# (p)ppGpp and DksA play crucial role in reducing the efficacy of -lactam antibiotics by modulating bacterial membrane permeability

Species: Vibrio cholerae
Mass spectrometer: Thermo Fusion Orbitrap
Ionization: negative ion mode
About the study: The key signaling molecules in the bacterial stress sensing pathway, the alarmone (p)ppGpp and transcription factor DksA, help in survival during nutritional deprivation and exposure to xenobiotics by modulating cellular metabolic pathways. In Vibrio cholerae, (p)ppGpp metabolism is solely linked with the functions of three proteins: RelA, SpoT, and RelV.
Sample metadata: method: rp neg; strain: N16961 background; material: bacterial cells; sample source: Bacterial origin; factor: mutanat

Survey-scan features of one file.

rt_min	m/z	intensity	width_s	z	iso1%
0.05	408.823	3.3e4	15	-	-
0.05	240.911	2.5e4	17	-	-
0.05	205.923	2.5e4	11	-	-
0.05	264.874	2.3e4	6	-	-
0.05	417.855	1.6e4	22	-	-
0.14	489.824	1.3e4	16	-	-
0.14	303.896	7.9e3	27	-	-
0.14	223.963	5.8e3	23	-	-
0.14	216.884	5.1e3	18	-	-
0.14	249.942	4.5e3	19	-	-
0.14	100.004	3.7e3	14	-	-
0.17	530.792	4.7e3	11	-	-
0.17	73.029	3.0e3	12	-	-
0.17	308.857	2.8e3	19	-	-
0.20	394.891	2.8e4	21	-	-
0.20	557.811	5.6e3	11	-	-
0.20	147.030	5.3e3	25	-	-
0.20	204.932	3.8e3	25	-	-
0.23	388.874	1.0e4	18	-	-
0.23	161.884	7.9e3	27	-	-
0.23	425.813	3.7e3	11	-	-
0.23	360.881	3.6e3	21	-	-
0.23	439.836	3.4e3	16	-	-
0.26	342.877	4.3e3	12	-	-
0.26	127.040	4.1e3	25	-	-
0.29	117.928	2.0e4	7	-	-
0.29	138.860	5.3e3	23	-	-
0.29	182.955	4.2e3	14	-	-
0.32	136.863	3.3e4	23	-	-
0.32	362.875	3.1e4	33	-	-
0.32	159.887	2.8e4	19	-	-
0.32	232.764	6.6e3	14	-	-
0.32	294.831	5.3e3	12	-	-
0.32	76.012	4.8e3	27	-	-
0.32	91.234	4.6e3	25	-	-
0.32	138.890	4.6e3	16	-	-
0.32	392.834	3.9e3	16	-	-
0.35	148.939	1.4e4	16	-	-
0.35	384.862	5.4e3	19	-	-
0.35	196.943	5.3e3	11	-	-
0.35	98.956	5.2e3	25	-	-
0.35	469.781	4.5e3	11	-	-
0.35	462.878	4.4e3	16	-	-
0.35	326.909	4.2e3	12	-	-
0.35	123.028	3.8e3	14	-	-
0.35	271.924	3.7e3	14	-	-
0.35	296.948	3.7e3	12	-	-
0.35	177.040	3.4e3	11	-	-
0.35	491.824	3.3e3	9	-	-
0.38	260.916	3.1e4	25	-	-
0.38	209.919	2.5e4	28	-	-
0.38	91.014	1.2e4	14	-	-
0.38	161.885	8.4e3	14	-	-
0.38	234.762	7.1e3	11	-	-
0.38	323.873	6.0e3	18	-	-
0.38	523.775	5.5e3	16	-	-
0.38	289.886	4.8e3	11	-	-
0.38	138.891	3.8e3	12	-	-
0.38	542.822	3.6e3	21	-	-
0.38	171.103	2.8e3	9	-	-
0.41	160.842	2.7e4	7	-	-
0.41	416.847	1.2e4	14	-	-
0.41	90.996	1.2e4	11	-	-
0.41	207.976	6.2e3	25	-	-
0.41	230.766	6.2e3	16	-	-
0.41	152.925	6.0e3	19	-	-
0.41	453.821	4.5e3	11	-	-
0.41	289.890	4.3e3	23	-	-
0.41	257.955	4.2e3	25	-	-
0.41	385.834	4.1e3	12	-	-
0.41	193.927	3.9e3	16	-	-
0.41	366.870	3.8e3	9	-	-
0.41	184.895	3.0e3	12	-	-
0.44	114.934	3.4e4	11	-	-
0.44	148.919	3.4e4	33	-	-
0.44	205.936	1.8e4	12	-	-
0.44	216.880	1.7e4	11	-	-
0.44	196.922	7.3e3	23	-	-
0.44	124.894	7.3e3	14	-	-
0.44	277.906	6.0e3	23	-	-
0.44	193.932	5.0e3	25	-	-
0.44	325.901	4.4e3	18	-	-
0.44	163.040	4.1e3	27	-	-
0.44	345.894	4.0e3	9	-	-
0.44	316.910	3.9e3	18	-	-
0.44	156.895	3.6e3	18	-	-
0.44	187.889	3.2e3	9	-	-
0.46	309.857	2.3e4	14	-	-
0.46	182.919	2.1e4	12	-	-
0.46	257.819	1.7e4	11	-	-
0.46	221.947	1.6e4	12	-	-
0.46	197.808	1.4e4	7	-	-
0.46	353.896	1.3e4	12	-	-
0.46	236.927	1.3e4	12	-	-
0.46	256.893	1.1e4	12	-	-
0.46	307.891	1.1e4	14	-	-
0.46	91.014	1.1e4	12	-	-
0.46	257.857	1.0e4	12	-	-
0.46	377.844	9.7e3	12	-	-
0.46	195.811	9.5e3	9	-	-
